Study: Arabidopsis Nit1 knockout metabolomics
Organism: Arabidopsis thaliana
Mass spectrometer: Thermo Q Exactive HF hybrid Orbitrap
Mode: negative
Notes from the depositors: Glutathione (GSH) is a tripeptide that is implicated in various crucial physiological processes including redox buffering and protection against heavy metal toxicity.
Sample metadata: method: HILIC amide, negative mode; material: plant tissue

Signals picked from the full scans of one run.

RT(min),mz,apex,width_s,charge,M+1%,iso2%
5.66,100.932,4.6e5,4,-,-,-
5.66,209.066,3.5e5,5,-,-,-
5.68,544.168,4.3e6,2,1,27,5
5.68,498.162,7.3e5,2,1,23,-
5.68,85.028,5.5e5,5,-,-,-
5.68,534.139,4.6e5,5,-,-,-
5.68,408.043,3.6e5,2,1,19,-
5.68,565.193,2.9e5,2,1,27,-
5.68,133.013,2.4e6,2,-,-,-
5.68,561.158,1.9e6,2,1,25,6
5.68,508.099,1.6e6,3,1,20,13
5.68,192.033,8.4e5,7,1,12,5
5.68,510.075,6.6e5,2,1,20,4
5.68,838.243,4.4e5,2,1,46,-
5.68,384.061,3.5e5,6,1,19,-
5.69,236.005,4.0e6,13,1,7,2
5.69,464.278,1.3e6,4,1,29,4
5.69,100.003,5.2e5,12,-,-,-
5.69,208.985,3.1e5,11,-,-,-
5.69,63.503,2.9e5,13,-,-,-
5.70,341.124,2.4e6,3,1,17,3
5.70,191.019,1.5e6,12,1,7,-
5.70,457.208,9.2e5,3,1,21,-
5.70,411.203,7.2e5,3,1,24,-
5.70,407.110,6.0e5,2,1,22,-
5.70,473.203,5.3e5,3,1,23,-
5.70,103.002,3.9e5,4,-,-,-
5.70,518.188,3.5e5,3,1,22,-
5.71,306.962,8.8e5,3,1,9,14
5.71,401.109,6.4e5,3,1,20,-
5.71,206.049,5.4e5,3,-,-,-
5.71,221.066,3.9e5,3,-,-,-
5.71,161.045,3.1e5,6,-,-,-
5.72,187.860,6.1e5,2,-,-,-
5.72,189.857,4.4e5,2,-,-,-
5.72,214.879,3.5e5,3,-,-,-
5.72,162.838,3.1e5,2,-,-,-
5.72,160.841,2.9e5,2,-,-,-
5.72,274.112,2.8e5,2,-,-,-
5.73,134.894,3.0e5,3,-,-,-
5.74,105.011,3.0e6,2,-,-,-
5.75,194.927,7.3e5,4,-,-,-
5.75,74.989,7.2e5,3,-,-,-
5.75,424.037,2.3e6,3,1,12,-
5.75,223.028,1.0e6,3,-,-,-
5.75,95.951,8.7e5,3,-,-,-
5.76,105.014,2.8e6,3,-,-,-
5.76,178.036,1.2e6,5,-,-,-
5.76,518.013,8.3e5,4,-,-,-
5.76,105.262,7.2e5,3,-,-,-
5.76,241.002,7.1e5,4,-,-,-
5.76,452.019,7.1e5,3,-,-,-
5.76,105.510,7.1e5,3,-,-,-
5.76,430.763,5.0e5,2,-,-,-
5.76,409.723,4.9e5,2,-,-,-
5.76,95.949,4.9e5,3,-,-,-
5.76,422.009,4.8e5,2,-,-,-
5.76,74.990,4.4e5,4,-,-,-
5.76,105.512,4.4e5,3,-,-,-
5.76,98.955,4.0e5,4,-,-,-
5.76,105.264,3.7e5,3,-,-,-
5.76,257.994,3.0e5,4,-,-,-
5.76,195.033,2.9e5,4,-,-,-
5.76,417.699,2.6e5,1,-,-,-
5.77,320.959,7.8e5,4,-,-,-
5.77,207.050,3.3e5,5,-,-,-
5.78,100.932,7.6e5,5,-,-,-
5.79,623.163,3.3e6,2,1,31,8
5.79,175.024,5.5e5,8,-,-,-
5.79,686.158,5.3e5,3,1,38,-
5.79,593.152,5.2e5,2,-,-,-
5.79,656.148,3.3e5,2,1,27,-
5.80,236.005,3.3e6,10,-,-,-
5.80,833.520,2.8e6,2,1,45,12
5.80,831.505,2.3e6,3,1,52,-
5.80,371.135,1.2e6,3,1,20,-
5.80,133.049,9.9e5,5,-,-,-
5.80,147.065,4.9e5,8,-,-,-
5.80,89.023,3.8e5,3,-,-,-
5.80,135.011,3.7e5,5,-,-,-
5.80,63.503,2.7e5,10,-,-,-
5.80,87.007,2.6e5,12,-,-,-
5.81,85.028,5.0e5,4,-,-,-
5.81,429.177,3.9e5,3,1,24,-
5.81,195.029,3.6e5,5,1,8,-
5.81,237.025,3.3e5,9,-,-,-
5.82,142.025,3.0e5,4,-,-,-
5.82,349.078,2.6e5,5,-,-,-
5.82,629.262,2.5e5,3,1,44,-
5.83,431.120,3.1e6,3,1,23,-
5.83,385.114,2.4e6,3,1,18,3
5.83,487.125,1.6e6,3,1,29,-
5.83,111.008,1.3e6,8,-,-,-
5.83,185.031,1.3e6,8,-,-,-
5.83,133.013,1.1e6,4,-,-,-
5.83,145.013,5.9e5,9,1,5,-
5.83,448.110,5.4e5,3,1,18,-
5.83,175.060,5.2e5,6,1,10,-
5.83,221.118,5.1e5,3,1,13,-
5.83,203.013,4.5e5,2,-,-,-
5.83,100.003,3.0e5,9,-,-,-
5.83,471.187,2.9e5,3,1,31,-
5.83,473.203,2.6e5,3,1,25,-
5.83,181.017,2.6e5,9,-,-,-
5.83,237.008,2.6e5,9,-,-,-
5.84,161.045,3.2e5,12,-,-,-
5.84,83.013,2.7e5,9,-,-,-
5.84,72.992,2.5e5,8,-,-,-
5.85,498.162,2.4e6,3,1,27,6
5.85,544.168,2.2e6,3,1,29,6
5.85,534.139,4.4e5,2,-,-,-
5.85,325.078,3.3e5,8,1,15,-
5.85,289.056,2.7e5,10,-,-,-
5.86,561.158,1.1e6,2,1,24,7
5.86,228.037,9.9e5,8,1,8,-
5.86,85.028,5.6e5,2,-,-,-
5.86,256.020,5.2e5,10,-,-,-
5.86,272.089,4.8e5,3,-,-,-
5.86,347.026,4.4e5,7,1,17,-
5.86,226.083,2.8e5,3,-,-,-
5.86,173.008,4.1e6,9,-,-,-
5.86,223.024,3.5e6,8,1,11,1
5.86,191.019,2.0e6,11,1,7,1
5.86,365.124,1.8e6,6,1,18,3
5.86,94.980,1.3e6,2,-,-,-
5.86,287.008,9.3e5,3,1,8,-
5.86,310.093,8.4e5,3,1,13,-
5.86,535.146,4.7e5,4,1,21,-
5.86,633.098,4.6e5,2,1,39,12
5.86,208.985,3.7e5,8,-,-,-
5.86,286.057,3.7e5,3,1,7,-
5.86,189.857,3.1e5,4,-,-,-
5.86,197.807,2.8e5,4,-,-,-
5.87,99.008,2.7e6,7,1,5,-
5.87,112.987,1.0e6,9,1,5,-
5.87,187.860,4.9e5,4,-,-,-
5.87,214.880,4.3e5,4,-,-,-
5.87,492.104,3.3e5,3,-,-,-
5.87,113.023,3.2e5,10,-,-,-
5.88,197.066,2.5e6,5,1,7,-
5.88,89.023,6.9e5,6,1,3,-
5.88,101.023,6.0e5,17,1,5,-
5.88,134.864,4.7e5,8,-,-,-
5.89,460.132,2.9e6,3,1,18,7
5.89,179.055,1.0e6,10,1,8,-
5.89,133.013,9.8e5,10,-,-,-
5.89,132.867,7.4e5,6,-,-,-
5.89,112.984,3.4e5,11,1,15,-
5.89,187.037,3.2e5,5,-,-,-
5.89,215.032,3.1e5,7,-,-,-
5.89,225.061,2.8e5,8,-,-,-
5.89,174.012,2.7e5,9,-,-,-
5.91,406.031,4.9e5,3,-,-,-
5.91,223.097,3.6e5,4,1,9,-
5.91,369.083,2.9e5,5,-,-,-
5.92,656.148,6.2e5,3,1,30,-
5.92,100.932,5.7e5,11,-,-,-
5.92,242.052,4.6e5,8,-,-,-
5.92,121.028,4.1e5,2,-,-,-
5.92,65.906,3.3e5,3,-,-,-
5.93,533.167,4.7e5,2,-,-,-
5.93,451.146,4.4e5,4,-,-,-
5.93,376.035,3.5e5,2,-,-,-
5.94,374.058,2.0e6,6,1,17,-
5.94,184.007,7.4e5,2,-,-,-
5.94,148.006,4.3e5,4,-,-,-
5.94,120.995,2.9e5,6,-,-,-
5.94,140.016,2.9e5,2,-,-,-
5.95,223.123,6.4e5,7,-,-,-
5.95,207.029,4.3e5,3,-,-,-
5.95,200.056,2.5e5,2,-,-,-
5.95,91.002,1.6e6,6,-,-,-
5.95,338.963,7.4e5,3,-,-,-
5.95,701.134,3.6e5,3,-,-,-
5.95,717.109,3.4e5,2,-,-,-
5.96,149.023,4.1e6,5,-,-,-
5.96,84.769,1.9e6,6,-,-,-
5.96,164.047,1.7e6,6,1,10,-
5.96,225.065,1.6e6,5,-,-,-
5.96,223.074,1.2e6,6,-,-,-
5.96,222.999,8.8e5,4,-,-,-
5.96,163.039,4.9e5,5,-,-,-
5.96,337.150,4.7e5,3,-,-,-
5.96,371.135,4.6e5,3,-,-,-
5.96,223.077,3.7e5,7,-,-,-
5.96,85.020,3.2e5,6,-,-,-
5.96,75.463,3.0e5,4,-,-,-
5.96,340.056,2.8e5,4,-,-,-
5.96,237.040,2.8e5,4,-,-,-
5.96,331.572,2.8e5,3,-,-,-
5.97,208.037,1.8e6,5,1,10,-
5.97,75.462,7.4e5,5,-,-,-
5.97,71.011,3.6e5,7,-,-,-
5.97,519.100,3.0e5,6,-,-,-
5.99,71.012,2.1e6,7,-,-,-
5.99,346.829,2.8e5,5,-,-,-
5.99,84.768,3.3e6,6,-,-,-
5.99,241.002,2.8e6,3,-,-,-
5.99,115.002,2.0e6,7,-,-,-
5.99,98.955,2.0e6,2,-,-,-
